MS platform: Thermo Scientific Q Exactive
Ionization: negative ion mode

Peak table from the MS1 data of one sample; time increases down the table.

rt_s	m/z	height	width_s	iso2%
1032	156.998	1.5e5	8	-
1033	599.456	3.7e5	10	-
1033	201.020	3.1e5	7	-
1033	411.983	2.9e5	12	-
1033	346.011	2.7e5	17	-
1033	528.932	2.6e5	3	-
1033	573.956	2.5e5	13	-
1033	770.949	2.4e5	8	-
1033	236.065	2.3e5	8	-
1033	764.941	2.3e5	18	-
1033	365.964	1.6e5	8	-
1033	264.008	1.5e5	3	-
1033	138.988	1.4e5	13	-
1033	328.795	1.2e5	10	-
1033	682.964	1.2e5	4	-
1033	328.001	1.2e5	9	-
1033	470.925	1.2e5	7	-
1033	292.011	1.1e5	5	-
1033	610.936	3.7e5	7	-
1033	553.960	3.7e5	15	-
1033	568.986	3.2e5	16	-
1033	614.959	2.9e5	4	-
1033	120.017	2.8e5	17	-
1033	794.966	2.4e5	16	-
1033	314.969	2.2e5	6	-
1033	171.027	2.0e5	13	-
1033	756.954	1.9e5	15	-
1033	197.049	1.8e5	12	-
1033	464.471	1.7e5	2	-
1033	663.917	1.7e5	3	-
1033	144.975	1.4e5	3	-
1034	734.441	2.2e5	3	-
1034	595.461	2.0e5	6	-
1034	660.956	1.9e5	8	-
1034	600.934	1.7e5	14	-
1034	604.958	1.6e5	3	-
1034	577.976	1.2e5	4	-
1034	493.985	3.2e5	11	-
1034	942.941	2.2e5	9	-
1034	606.999	2.1e5	16	-
1034	410.722	1.5e5	26	-
1034	307.998	1.5e5	7	-
1034	730.447	1.4e5	4	-
1034	226.028	5.7e4	4	-
1035	568.010	2.5e5	4	-
1035	412.967	2.4e5	20	-
1035	671.933	1.7e5	6	-
1036	517.955	2.4e5	4	-
1036	180.038	2.3e5	13	-
1036	225.994	2.2e5	6	-
1036	492.006	2.0e5	15	-
1036	665.485	7.1e4	6	-
1036	442.964	2.8e5	14	-
1036	512.958	2.8e5	4	-
1036	860.938	2.2e5	6	-
1036	650.990	1.5e5	3	-
1036	775.931	1.4e5	4	-
1037	181.087	3.5e5	19	-
1037	263.150	2.5e5	20	-
1037	82.003	2.2e5	3	-
1037	180.041	2.1e5	13	-
1037	811.951	1.9e5	6	-
1037	730.476	1.5e5	3	-
1038	582.981	3.8e5	9	-
1038	493.492	3.2e5	4	-
1038	742.958	3.0e5	16	-
1038	561.975	3.0e5	10	-
1038	636.994	2.8e5	17	-
1038	857.445	2.7e5	4	-
1038	120.020	2.4e5	15	-
1038	823.984	2.4e5	6	-
1038	734.442	2.3e5	3	-
1038	140.988	2.1e5	6	-
1038	718.467	2.1e5	4	-
1038	140.799	2.0e5	10	-
1038	722.950	1.8e5	6	-
1038	151.061	1.7e5	4	-
1038	595.992	1.5e5	6	-
1038	623.983	4.3e5	7	-
1038	183.014	4.0e5	25	-
1038	633.979	3.8e5	3	-
1038	602.977	3.8e5	12	-
1038	577.950	3.7e5	12	-
1038	651.937	3.7e5	12	-
1038	224.015	3.6e5	28	-
1038	696.961	3.3e5	7	-
1038	478.975	2.1e5	16	-
1038	340.990	2.0e5	17	-
1038	701.456	1.8e5	6	-
1038	426.737	1.7e5	21	-
1038	410.004	1.7e5	9	-
1039	774.942	4.2e5	13	-
1039	331.000	4.2e5	26	-
1039	342.979	4.1e5	20	-
1039	799.969	3.0e5	5	-
1039	816.445	2.5e5	6	-
1039	729.947	2.2e5	13	-
1039	292.003	2.1e5	8	-
1039	796.959	1.7e5	6	-
1039	265.075	1.6e5	3	-
1039	852.952	1.6e5	5	-
1039	412.992	3.7e5	29	-
1039	495.946	2.1e5	4	-
1040	389.006	2.3e5	12	-
1040	225.994	2.2e5	5	-
1040	283.264	9.1e4	3	-
1040	676.965	4.2e5	4	-
1040	587.977	3.3e5	15	-
1040	536.948	3.0e5	6	-
1040	525.469	2.6e5	6	-
1040	615.953	2.4e5	8	-
1040	427.300	1.6e5	18	-
1041	700.955	3.9e5	16	-
1041	345.219	3.5e5	22	-
1041	587.964	3.3e5	11	-
1041	560.978	2.6e5	5	-
1041	568.010	2.5e5	7	-
1041	225.027	2.5e5	15	-
1041	610.936	2.4e5	8	-
1041	413.003	2.3e5	6	-
1041	546.962	1.8e5	7	-
1041	724.984	1.6e5	8	-
1042	868.925	4.2e5	12	-
1042	471.985	3.9e5	11	-
1042	758.968	3.7e5	5	-
1042	741.956	3.6e5	17	-
1042	918.979	3.0e5	7	-
1042	628.966	2.5e5	10	-
1042	717.995	1.8e5	11	-
1042	881.971	1.6e5	3	-
1042	529.971	9.6e4	3	-
1042	344.810	3.3e5	21	-
1042	644.974	2.8e5	3	-
1042	804.953	2.4e5	3	-
1042	558.455	2.3e5	6	-
1042	430.983	1.9e5	4	-
1042	328.001	9.7e4	6	-
1043	966.959	3.9e5	11	-
1043	210.000	3.6e5	20	-
1043	551.976	2.6e5	3	-
1043	513.989	1.9e5	9	-
1043	599.958	3.8e5	16	-
1043	705.986	3.6e5	10	-
1043	782.957	3.0e5	4	-
1043	659.980	2.8e5	11	-
1043	546.976	2.6e5	4	-
1043	697.957	2.2e5	12	-
1043	968.967	2.0e5	6	-
1043	794.938	8.7e4	6	-
1044	628.979	3.8e5	17	-
1044	618.952	3.8e5	24	-
1044	248.997	2.7e5	17	-
1044	118.970	2.4e5	20	-
1044	124.002	2.1e5	4	-
1044	236.065	2.0e5	4	-
1044	141.194	2.0e5	3	-
1044	140.910	8.7e4	7	-
1044	664.984	4.2e5	5	-
1044	856.945	4.1e5	16	-
1044	823.007	3.6e5	11	-
1044	674.981	3.6e5	6	-
1044	979.949	2.8e5	11	-
1044	562.971	2.6e5	10	-
1044	787.988	2.3e5	8	-
1044	623.969	2.3e5	4	-
1044	860.940	2.1e5	3	-
1044	396.972	1.9e5	23	-
1044	365.964	1.8e5	5	-
1044	411.253	1.8e5	16	-
1044	932.528	1.8e5	4	-
1044	996.989	1.7e5	6	-
1044	574.553	9.1e4	6	-
1044	878.999	8.6e4	4	-
1044	783.459	8.5e4	4	-
1045	636.493	4.2e5	8	-
1045	770.977	3.7e5	8	-
1045	616.985	3.2e5	3	-
1045	550.619	2.9e5	12	-
1045	799.968	2.8e5	4	-
1045	116.929	2.8e5	3	-
1045	262.878	2.6e5	22	-
1045	493.492	2.6e5	2	-
1045	677.495	2.6e5	8	-
1045	699.500	2.3e5	4	-
1045	305.856	1.8e5	12	-
1045	810.025	1.6e5	4	-
1045	927.467	4.2e5	11	-
1045	809.522	4.0e5	6	-
1045	710.968	2.8e5	7	-
1045	619.020	2.8e5	9	-
1045	390.001	2.6e5	9	-
1045	98.975	2.6e5	24	-
1045	897.497	2.3e5	13	-
1045	797.543	1.7e5	4	-
1045	101.024	1.7e5	4	-
1045	115.070	9.8e4	3	-
1045	283.961	9.7e4	3	-
1046	687.020	3.2e5	2	-
1046	746.987	3.1e5	12	-
1046	686.962	1.9e5	8	-
